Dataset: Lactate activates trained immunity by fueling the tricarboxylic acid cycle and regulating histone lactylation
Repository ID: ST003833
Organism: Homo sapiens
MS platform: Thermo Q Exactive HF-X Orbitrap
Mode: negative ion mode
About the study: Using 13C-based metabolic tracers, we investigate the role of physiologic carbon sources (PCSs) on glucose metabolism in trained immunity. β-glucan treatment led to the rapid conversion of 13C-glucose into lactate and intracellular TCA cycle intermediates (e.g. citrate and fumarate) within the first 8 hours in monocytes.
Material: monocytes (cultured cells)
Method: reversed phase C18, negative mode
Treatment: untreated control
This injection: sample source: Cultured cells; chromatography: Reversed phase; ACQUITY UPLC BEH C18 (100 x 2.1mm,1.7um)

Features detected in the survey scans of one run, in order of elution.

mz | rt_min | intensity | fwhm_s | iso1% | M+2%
181.072 | 12.23 | 1.2e4 | 7 | - | -
191.020 | 12.24 | 5.2e3 | 5 | - | -
151.062 | 12.27 | 7.0e3 | 4 | - | -
167.035 | 12.32 | 3.9e3 | 4 | - | -
200.990 | 12.35 | 3.9e3 | 3 | - | -
277.123 | 12.36 | 1.4e4 | 5 | 15 | -
157.051 | 12.36 | 4.4e3 | 36 | - | -
220.147 | 12.36 | 4.2e3 | 14 | - | -
182.046 | 12.36 | 3.9e3 | 31 | - | -
293.167 | 12.37 | 4.3e3 | 18 | - | -
161.046 | 12.38 | 3.2e4 | 7 | - | -
379.278 | 12.38 | 4.8e3 | 7 | - | -
295.183 | 12.38 | 8.0e3 | 12 | - | -
391.274 | 12.38 | 7.9e3 | 8 | - | -
167.035 | 12.38 | 4.8e3 | 6 | - | -
151.062 | 12.39 | 6.3e3 | 3 | - | -
379.280 | 12.40 | 5.6e3 | 8 | - | -
161.046 | 12.44 | 3.3e4 | 2 | - | -
393.295 | 12.44 | 1.8e4 | 14 | - | -
235.122 | 12.44 | 1.3e4 | 32 | - | -
328.169 | 12.44 | 9.9e3 | 10 | - | -
238.932 | 12.44 | 4.0e3 | 9 | - | -
217.953 | 12.45 | 1.2e4 | 29 | - | -
233.155 | 12.45 | 9.3e3 | 49 | - | -
233.047 | 12.45 | 9.2e3 | 32 | - | -
151.062 | 12.45 | 8.3e3 | 2 | - | -
391.304 | 12.45 | 6.1e3 | 20 | - | -
292.192 | 12.45 | 5.2e3 | 19 | - | -
384.936 | 12.45 | 4.4e3 | 8 | - | -
190.929 | 12.46 | 2.0e4 | 12 | - | -
167.035 | 12.46 | 7.3e3 | 10 | - | -
349.242 | 12.46 | 6.3e3 | 30 | - | -
322.905 | 12.46 | 4.1e3 | 7 | - | -
394.289 | 12.46 | 6.0e3 | 26 | - | -
155.029 | 12.46 | 3.8e3 | 25 | - | -
248.961 | 12.47 | 3.6e4 | 12 | - | -
161.046 | 12.47 | 3.6e4 | 7 | - | -
180.974 | 12.47 | 2.3e4 | 24 | - | -
316.948 | 12.47 | 2.0e4 | 11 | - | -
356.941 | 12.47 | 8.4e3 | 8 | - | -
167.975 | 12.47 | 7.5e3 | 17 | - | -
328.946 | 12.47 | 6.7e3 | 6 | - | -
171.947 | 12.47 | 4.0e3 | 29 | - | -
379.270 | 12.48 | 2.1e4 | 30 | - | -
381.260 | 12.48 | 1.9e4 | 10 | 25 | 38
220.966 | 12.48 | 1.7e4 | 10 | - | -
288.953 | 12.48 | 1.5e4 | 10 | - | -
200.990 | 12.48 | 9.7e3 | 8 | - | -
151.040 | 12.48 | 8.1e3 | 67 | - | -
260.958 | 12.48 | 7.4e3 | 10 | - | -
254.917 | 12.48 | 7.4e3 | 9 | - | -
379.280 | 12.48 | 6.8e3 | 10 | - | -
369.242 | 12.48 | 6.1e3 | 10 | - | -
326.904 | 12.48 | 4.8e3 | 10 | - | -
394.891 | 12.48 | 4.1e3 | 10 | - | -
220.147 | 12.51 | 5.0e3 | 20 | - | -
151.062 | 12.52 | 6.8e3 | 4 | - | -
200.990 | 12.53 | 7.8e3 | 3 | - | -
174.957 | 12.54 | 1.1e4 | 22 | - | -
157.012 | 12.56 | 2.0e4 | 32 | - | -
181.072 | 12.56 | 1.7e4 | 15 | - | -
391.274 | 12.56 | 7.1e3 | 13 | - | -
362.167 | 12.56 | 6.2e3 | 31 | - | -
379.281 | 12.56 | 5.9e3 | 8 | - | -
295.183 | 12.57 | 8.0e3 | 12 | - | -
151.062 | 12.57 | 7.2e3 | 3 | - | -
241.181 | 12.57 | 4.4e3 | 74 | - | -
161.046 | 12.59 | 3.2e4 | 4 | - | -
151.062 | 12.59 | 5.6e3 | 2 | - | -
168.949 | 12.65 | 2.5e4 | 2 | - | -
339.327 | 12.65 | 7.4e3 | 6 | - | -
361.164 | 12.66 | 3.1e4 | 32 | - | -
151.062 | 12.66 | 6.7e3 | 5 | - | -
391.277 | 12.68 | 4.4e3 | 11 | - | -
161.046 | 12.69 | 3.4e4 | 5 | - | -
152.036 | 12.69 | 4.8e3 | 31 | - | -
200.990 | 12.70 | 9.0e3 | 4 | - | -
277.123 | 12.70 | 6.2e3 | 6 | - | -
168.949 | 12.70 | 3.1e4 | 6 | - | -
391.274 | 12.70 | 6.8e3 | 12 | - | -
231.124 | 12.70 | 4.3e3 | 2 | - | -
345.284 | 12.72 | 1.1e4 | 30 | - | -
328.946 | 12.72 | 6.1e3 | 11 | - | -
379.278 | 12.72 | 5.7e3 | 12 | - | -
173.927 | 12.72 | 4.1e3 | 13 | - | -
288.953 | 12.72 | 1.5e4 | 13 | - | -
159.103 | 12.72 | 7.1e3 | 13 | - | -
379.281 | 12.72 | 6.3e3 | 11 | - | -
295.183 | 12.72 | 6.0e3 | 7 | - | -
380.274 | 12.72 | 5.1e3 | 18 | - | -
381.375 | 12.72 | 5.0e3 | 7 | 28 | -
293.167 | 12.72 | 4.0e3 | 9 | - | -
393.295 | 12.74 | 1.7e4 | 18 | - | -
181.072 | 12.74 | 1.5e4 | 19 | - | -
167.975 | 12.74 | 7.0e3 | 13 | - | -
391.304 | 12.74 | 5.4e3 | 13 | - | -
381.260 | 12.74 | 2.3e4 | 10 | 21 | 40
231.932 | 12.74 | 2.1e4 | 30 | - | -
367.245 | 12.74 | 1.7e4 | 10 | - | -
328.169 | 12.74 | 9.3e3 | 9 | - | -
